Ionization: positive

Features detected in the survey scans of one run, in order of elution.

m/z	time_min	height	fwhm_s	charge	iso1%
549.508	15.81	4.5e1	26	-	-
686.640	15.81	4.2e1	11	-	-
700.642	15.81	2.4e1	5	-	-
615.557	15.81	2.3e1	6	-	-
444.437	15.81	1.3e1	3	-	-
157.081	15.82	7.0e1	44	-	-
553.544	15.82	5.4e1	6	-	-
614.543	15.82	5.0e1	5	-	-
651.646	15.82	4.2e1	11	-	-
395.217	15.82	3.9e1	5	-	-
529.348	15.82	3.1e1	8	-	-
571.462	15.82	1.6e1	5	-	-
520.470	15.83	5.7e1	6	1	49
674.635	15.83	5.2e1	3	-	-
609.601	15.83	4.8e1	3	-	-
583.585	15.83	3.5e1	16	-	-
143.063	15.83	2.4e1	7	-	-
707.694	15.83	1.5e1	4	-	-
355.285	15.83	1.2e1	6	-	-
523.487	15.84	4.3e1	6	-	-
589.534	15.84	3.9e1	6	-	-
482.469	15.84	3.3e1	6	-	-
617.580	15.84	3.3e1	5	-	-
659.618	15.84	3.1e1	5	-	-
698.645	15.84	2.7e1	5	-	-
664.661	15.85	5.8e1	4	-	-
579.549	15.85	5.6e1	9	-	-
621.596	15.85	5.1e1	6	-	-
595.585	15.85	5.0e1	9	-	-
555.562	15.85	4.4e1	3	-	-
623.632	15.85	4.1e1	4	-	-
704.699	15.85	2.6e1	3	-	-
103.953	15.85	2.2e1	8	-	-
341.249	15.85	1.2e1	7	-	-
140.993	15.86	5.2e1	8	-	-
512.498	15.86	5.1e1	5	-	-
577.536	15.86	4.6e1	5	-	-
603.551	15.86	4.5e1	18	-	-
600.538	15.86	4.4e1	2	-	-
572.505	15.86	4.1e1	4	-	-
518.453	15.86	2.4e1	4	-	-
470.451	15.86	2.4e1	3	-	-
138.970	15.86	2.0e1	8	-	-
393.294	15.86	1.4e1	5	-	-
170.095	15.86	1.3e1	5	-	-
635.616	15.86	4.9e1	20	-	-
677.656	15.86	3.2e1	7	-	-
701.661	15.86	1.8e1	8	-	-
596.590	15.87	6.9e1	4	-	-
480.429	15.87	3.8e1	9	-	-
558.486	15.87	3.8e1	4	-	-
720.713	15.87	2.9e1	5	-	-
265.954	15.87	1.8e1	4	-	-
728.702	15.87	1.7e1	4	-	-
101.004	15.87	1.5e1	10	-	-
648.621	15.88	7.0e1	5	-	-
535.485	15.88	3.7e1	5	-	-
666.667	15.88	3.6e1	5	1	39
647.619	15.88	3.3e1	12	-	-
718.694	15.88	2.6e1	3	-	-
430.901	15.88	2.4e1	4	-	-
679.665	15.88	2.1e1	6	-	-
385.287	15.88	1.7e1	4	-	-
519.455	15.88	1.5e1	4	-	-
141.976	15.89	5.3e1	6	-	-
101.501	15.89	1.7e1	6	-	-
421.325	15.89	1.6e1	4	-	-
707.450	15.89	1.5e1	6	-	-
624.615	15.90	6.7e1	3	-	-
628.572	15.90	5.2e1	8	-	-
182.960	15.90	5.0e1	11	-	-
586.512	15.90	4.5e1	6	-	-
642.577	15.90	4.2e1	4	-	-
575.509	15.90	4.0e1	5	-	-
485.333	15.90	3.4e1	11	-	-
470.462	15.90	2.1e1	4	-	-
732.704	15.90	2.0e1	7	-	-
393.285	15.90	1.5e1	5	-	-
532.471	15.91	4.6e1	7	-	-
537.501	15.91	4.4e1	8	-	-
702.667	15.91	2.9e1	4	-	-
557.562	15.91	2.5e1	5	-	-
599.520	15.91	1.9e1	6	-	-
707.710	15.91	1.3e1	4	-	-
539.522	15.91	5.5e1	11	-	-
520.467	15.91	5.5e1	5	-	-
581.563	15.91	5.3e1	5	-	-
563.526	15.91	5.1e1	15	-	-
621.604	15.91	5.0e1	6	-	-
619.586	15.91	5.0e1	14	-	-
546.478	15.91	4.5e1	5	-	-
702.860	15.91	1.2e1	5	-	-
616.571	15.92	6.8e1	4	-	-
596.599	15.92	6.0e1	4	-	-
569.556	15.92	4.6e1	4	-	-
498.494	15.92	4.4e1	5	-	-
658.605	15.92	4.2e1	5	-	-
680.674	15.92	3.8e1	10	-	-
186.976	15.92	3.7e1	9	-	-
684.621	15.92	3.4e1	4	-	-
686.653	15.92	3.3e1	4	-	-
687.650	15.92	3.1e1	7	-	-
573.500	15.92	2.4e1	4	-	-
507.463	15.92	1.9e1	7	-	-
664.649	15.93	5.5e1	8	-	-
523.491	15.93	3.6e1	14	-	-
692.674	15.93	3.2e1	7	-	-
662.637	15.94	6.8e1	13	-	-
660.634	15.94	6.6e1	15	-	-
484.469	15.94	3.8e1	5	-	-
645.596	15.94	3.1e1	4	-	-
659.623	15.94	3.1e1	3	-	-
593.567	15.95	6.1e1	12	-	-
664.655	15.95	5.7e1	6	-	-
597.605	15.95	4.1e1	14	-	-
640.570	15.95	3.5e1	4	-	-
587.521	15.95	2.7e1	4	-	-
705.699	15.95	1.7e1	5	-	-
534.486	15.96	6.7e1	13	-	-
614.559	15.96	5.4e1	5	-	-
553.536	15.96	5.3e1	10	-	-
600.538	15.96	4.6e1	7	-	-
603.561	15.96	3.8e1	11	-	-
615.550	15.96	3.1e1	12	-	-
653.649	15.96	2.2e1	8	-	-
693.688	15.96	1.9e1	5	-	-
142.993	15.96	1.5e1	5	-	-
646.613	15.97	6.9e1	12	-	-
638.623	15.97	6.4e1	6	-	-
512.505	15.97	6.4e1	35	-	-
666.648	15.97	4.8e1	4	-	-
441.316	15.97	4.8e1	5	-	-
506.462	15.97	3.8e1	7	-	-
663.644	15.97	3.8e1	9	-	-
691.685	15.97	2.5e1	3	-	-
885.541	15.97	1.4e1	6	-	-
453.759	15.97	1.2e1	5	-	-
510.493	15.97	6.0e1	21	-	-
558.494	15.97	3.9e1	11	-	-
542.555	15.97	3.2e1	7	-	-
716.691	15.97	2.3e1	4	-	-
483.469	15.97	1.6e1	3	-	-
493.430	15.97	1.2e1	3	-	-
383.301	15.98	5.3e1	4	-	-
688.650	15.98	4.4e1	7	-	-
672.631	15.98	4.3e1	5	-	-
625.620	15.98	2.9e1	4	-	-
533.476	15.98	2.6e1	19	-	-
436.355	15.98	2.5e1	3	-	-
498.883	15.98	2.1e1	5	-	-
265.960	15.98	2.0e1	7	-	-
567.561	15.99	5.6e1	3	-	-
605.568	15.99	5.5e1	6	-	-
678.682	15.99	4.4e1	7	-	-
541.530	15.99	3.0e1	5	-	-
625.630	15.99	3.0e1	5	-	-
399.291	15.99	2.0e1	6	-	-
313.233	15.99	1.6e1	3	-	-
454.439	15.99	1.4e1	6	-	-
498.478	16.00	4.9e1	5	-	-
520.477	16.01	5.0e1	8	-	-
158.961	16.01	4.1e1	8	-	-
537.512	16.01	3.5e1	3	-	-
704.674	16.01	3.4e1	6	-	-
243.886	16.01	2.4e1	4	-	-
498.893	16.01	1.7e1	5	-	-
619.411	16.01	1.5e1	3	-	-
571.470	16.01	1.2e1	4	-	-
139.983	16.02	6.6e1	4	-	-
575.526	16.02	3.3e1	7	-	-
700.664	16.02	3.2e1	3	-	-
639.653	16.02	3.2e1	8	-	-
686.631	16.02	3.2e1	6	-	-
677.657	16.02	2.8e1	3	-	-
143.067	16.02	2.3e1	11	-	-
718.686	16.02	2.2e1	5	-	-
487.358	16.02	2.1e1	3	-	-
464.405	16.02	1.4e1	4	-	-
101.501	16.02	1.3e1	4	-	-
650.643	16.02	6.7e1	18	-	-
610.614	16.02	6.7e1	5	-	-
560.502	16.02	6.1e1	7	-	-
534.498	16.02	5.6e1	4	-	-
577.545	16.02	4.7e1	5	-	-
670.619	16.02	3.8e1	7	-	-
542.532	16.02	2.9e1	4	-	-
528.543	16.02	2.9e1	6	-	-
466.434	16.02	1.5e1	5	-	-
595.590	16.03	4.6e1	4	-	-
633.598	16.03	4.4e1	7	-	-
599.387	16.03	3.3e1	5	-	-
623.608	16.03	3.2e1	4	-	-
478.430	16.03	2.5e1	4	-	-
685.420	16.03	1.4e1	7	-	-
551.522	16.04	4.9e1	9	-	-
146.977	16.04	4.2e1	7	-	-
555.560	16.04	3.8e1	4	-	-
519.445	16.04	2.2e1	10	-	-
141.949	16.04	1.4e1	4	-	-
397.286	16.05	5.0e1	7	-	-
